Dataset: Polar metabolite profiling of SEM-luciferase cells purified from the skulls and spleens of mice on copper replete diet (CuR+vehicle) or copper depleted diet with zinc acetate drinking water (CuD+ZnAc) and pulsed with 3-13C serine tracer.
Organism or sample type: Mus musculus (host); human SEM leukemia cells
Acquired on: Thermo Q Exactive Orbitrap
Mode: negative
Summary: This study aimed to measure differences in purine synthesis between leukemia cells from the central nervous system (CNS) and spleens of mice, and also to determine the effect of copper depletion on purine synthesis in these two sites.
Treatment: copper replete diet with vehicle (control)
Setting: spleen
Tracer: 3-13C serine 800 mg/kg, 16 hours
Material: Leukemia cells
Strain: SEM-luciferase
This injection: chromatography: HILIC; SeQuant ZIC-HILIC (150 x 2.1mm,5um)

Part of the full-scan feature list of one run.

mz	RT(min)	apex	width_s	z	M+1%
319.049	8.79	4.4e5	15	-	-
175.059	8.79	4.2e5	9	-	-
227.202	8.79	4.1e5	63	-	-
321.002	8.79	4.1e5	38	-	-
130.015	8.79	3.9e5	18	-	-
135.971	8.79	3.9e5	10	-	-
233.031	8.81	4.8e5	28	-	-
235.046	8.81	2.9e5	10	-	-
232.984	8.81	2.7e5	7	-	-
331.032	8.81	2.6e5	13	-	-
124.994	8.81	2.6e5	22	-	-
197.912	8.81	2.5e5	36	-	-
157.015	8.83	3.2e6	8	-	-
207.031	8.83	4.0e5	35	-	-
265.149	8.83	3.7e5	55	-	-
291.009	8.83	2.6e5	9	-	-
101.036	8.83	2.5e5	6	-	-
236.031	8.83	2.5e5	7	-	-
82.030	8.83	1.9e5	9	-	-
159.030	8.85	1.0e6	45	-	-
330.045	8.85	9.3e5	12	-	-
335.064	8.85	6.2e5	10	-	-
153.990	8.85	5.5e5	8	-	-
203.020	8.85	4.4e5	18	-	-
331.049	8.85	4.4e5	20	-	-
366.069	8.85	3.2e5	9	-	-
128.010	8.85	3.1e5	26	-	-
333.020	8.85	3.0e5	21	-	-
563.951	8.85	3.0e5	8	-	-
283.068	8.85	2.6e5	15	-	-
159.023	8.85	2.5e5	12	-	-
297.245	8.85	2.0e5	12	-	-
155.036	8.85	1.9e5	9	-	-
174.041	8.87	2.1e6	35	-	-
182.059	8.87	2.0e6	25	-	-
244.060	8.87	1.6e6	24	-	-
160.062	8.87	1.1e6	13	-	-
197.978	8.87	1.0e6	16	-	-
88.041	8.87	7.6e5	29	-	-
125.901	8.87	4.0e5	22	-	-
275.014	8.87	3.9e5	51	-	-
196.071	8.87	3.9e5	10	-	-
333.069	8.87	3.1e5	13	-	-
152.989	8.89	1.9e6	68	-	-
168.043	8.89	6.7e5	17	-	-
194.992	8.89	5.8e5	21	-	-
126.986	8.89	5.3e5	14	-	-
198.004	8.89	3.4e5	7	-	-
198.062	8.89	3.2e5	29	-	-
231.052	8.89	2.9e5	22	-	-
309.047	8.89	2.2e5	12	-	-
269.132	8.89	2.1e5	7	-	-
269.213	8.91	3.8e5	33	-	-
299.881	8.91	2.8e5	9	-	-
102.020	8.91	2.8e5	26	-	-
122.986	8.91	2.2e5	14	-	-
185.046	8.91	2.0e5	15	-	-
174.089	8.93	2.4e6	17	-	-
295.886	8.93	1.5e6	39	-	-
525.038	8.93	1.2e6	17	-	-
297.884	8.93	1.1e6	36	-	-
306.057	8.93	1.1e6	18	-	-
197.997	8.93	9.5e5	20	-	-
154.003	8.93	4.5e5	14	-	-
160.026	8.93	2.5e5	22	-	-
159.067	8.93	2.0e5	27	-	-
154.051	8.93	1.4e5	9	-	-
205.036	8.95	9.5e5	15	-	-
300.050	8.95	9.4e5	14	-	-
114.020	8.95	5.2e5	14	-	-
528.042	8.95	4.4e5	13	-	-
113.992	8.95	2.0e5	8	-	-
251.024	8.96	1.4e6	14	2	24
315.043	8.96	5.7e5	14	-	-
185.970	8.96	3.7e5	25	-	-
309.061	8.96	3.2e5	15	-	-
686.126	8.96	2.7e5	6	-	-
157.051	8.96	2.0e5	9	-	-
263.041	8.98	2.2e5	6	-	-
143.035	8.98	2.1e5	23	-	-
275.980	8.98	2.0e5	9	-	-
341.197	8.98	1.8e5	18	-	-
136.041	9.00	9.0e5	32	-	-
173.046	9.00	4.1e5	39	-	-
381.982	9.00	3.3e5	22	-	-
341.111	9.00	2.2e5	15	-	-
124.041	9.00	2.2e5	22	-	-
118.051	9.00	2.0e5	25	-	-
163.074	9.00	1.5e5	10	-	-
505.050	9.02	2.7e6	14	-	-
297.084	9.02	3.5e5	18	-	-
345.000	9.02	3.4e5	12	-	-
197.057	9.02	3.3e5	15	-	-
198.005	9.02	3.2e5	8	-	-
337.332	9.02	3.2e5	35	-	-
129.016	9.02	2.6e5	8	-	-
114.937	9.02	2.5e5	30	-	-
113.036	9.02	2.1e5	17	-	-
508.055	9.04	9.1e5	14	-	-
308.069	9.04	5.9e5	13	-	-
178.993	9.04	5.7e5	33	-	-
405.069	9.04	4.9e5	16	-	-
477.071	9.04	4.3e5	24	-	-
284.268	9.04	3.8e5	33	-	-
228.052	9.04	3.4e5	16	-	-
80.012	9.04	3.0e5	41	-	-
289.021	9.04	2.6e5	16	-	-
298.157	9.04	2.6e5	44	-	-
144.997	9.04	2.6e5	13	-	-
148.994	9.04	2.5e5	6	-	-
237.125	9.04	2.2e5	10	-	-
163.077	9.04	2.2e5	9	-	-
717.069	9.04	1.6e5	9	-	-
175.995	9.06	2.3e6	14	-	-
227.962	9.06	1.1e6	21	-	-
197.979	9.06	1.0e6	40	-	-
354.002	9.06	9.9e5	12	-	-
139.994	9.06	5.9e5	35	-	-
396.972	9.06	5.6e5	7	-	-
153.992	9.06	5.4e5	10	-	-
285.026	9.06	3.7e5	38	-	-
345.046	9.06	3.6e5	21	-	-
91.022	9.06	2.5e5	12	-	-
382.966	9.06	2.4e5	35	-	-
471.028	9.06	2.1e5	10	-	-
166.023	9.08	2.8e5	13	-	-
154.981	9.08	2.6e5	20	-	-
395.085	9.08	2.5e5	22	-	-
213.002	9.10	1.4e6	37	-	-
176.994	9.10	1.2e6	15	2	25
249.062	9.10	1.1e6	20	-	-
312.173	9.10	1.0e6	61	-	-
139.004	9.10	5.8e5	31	-	-
505.065	9.10	5.1e5	9	-	-
428.952	9.10	4.3e5	28	-	-
495.081	9.10	4.3e5	16	-	-
85.005	9.10	4.2e5	36	-	-
231.957	9.10	3.5e5	12	-	-
192.989	9.10	3.4e5	12	-	-
287.042	9.10	3.4e5	25	-	-
199.171	9.10	3.2e5	69	-	-
385.017	9.10	2.7e5	12	-	-
214.985	9.10	2.6e5	18	-	-
369.022	9.10	1.9e5	8	-	-
363.037	9.12	1.5e6	30	-	-
177.993	9.12	8.4e5	15	-	-
183.971	9.12	5.6e5	25	-	-
319.032	9.12	3.4e5	27	-	-
374.981	9.12	2.6e5	8	-	-
243.052	9.12	2.2e5	18	-	-
460.079	9.12	1.9e5	7	-	-
175.062	9.12	1.7e5	9	-	-
193.015	9.12	1.6e5	7	-	-
176.497	9.14	2.8e5	13	-	-
392.065	9.14	1.8e5	7	-	-
394.053	9.16	4.1e5	29	-	-
225.041	9.16	3.6e5	46	-	-
374.055	9.16	3.5e5	30	-	-
219.969	9.16	3.2e5	24	-	-
349.006	9.16	2.7e5	10	-	-
198.005	9.16	2.6e5	27	-	-
409.009	9.16	2.4e5	14	-	-
127.999	9.18	1.8e6	47	-	-
267.073	9.18	1.5e6	18	-	-
149.046	9.18	5.2e5	21	-	-
169.015	9.18	5.1e5	35	-	-
423.079	9.18	4.4e5	29	-	-
335.044	9.18	3.2e5	38	-	-
529.086	9.18	2.8e5	13	-	-
299.881	9.18	2.1e5	12	-	-
230.959	9.18	2.1e5	23	-	-
511.076	9.20	3.8e5	10	-	-
294.180	9.20	3.3e5	40	-	-
471.027	9.20	2.8e5	13	-	-
191.008	9.20	2.3e5	9	-	-
171.103	9.20	2.2e5	8	-	-
348.002	9.21	2.7e6	13	-	-
487.100	9.21	5.8e5	12	-	-
195.030	9.21	3.3e5	28	-	-
374.087	9.21	3.1e5	29	-	-
379.034	9.21	2.7e5	7	-	-
94.030	9.21	2.3e5	10	-	-
112.041	9.21	2.2e5	10	-	-
192.973	9.21	1.8e5	8	-	-
429.060	9.23	1.5e6	24	-	-
161.010	9.23	1.3e6	111	-	-
164.057	9.23	9.0e5	27	-	-
123.009	9.23	3.5e5	44	-	-
124.994	9.23	2.7e5	14	-	-
383.064	9.23	2.3e5	15	-	-
143.072	9.23	2.3e5	20	-	-
177.005	9.23	2.2e5	9	-	-
266.061	9.23	2.2e5	12	-	-
393.069	9.23	2.1e5	23	-	-
333.020	9.23	1.9e5	9	-	-
138.002	9.23	1.8e5	18	-	-
386.067	9.25	1.1e6	31	1	35
173.497	9.25	8.2e5	9	-	-
197.996	9.25	7.4e5	42	-	-
311.063	9.25	2.8e5	35	-	-
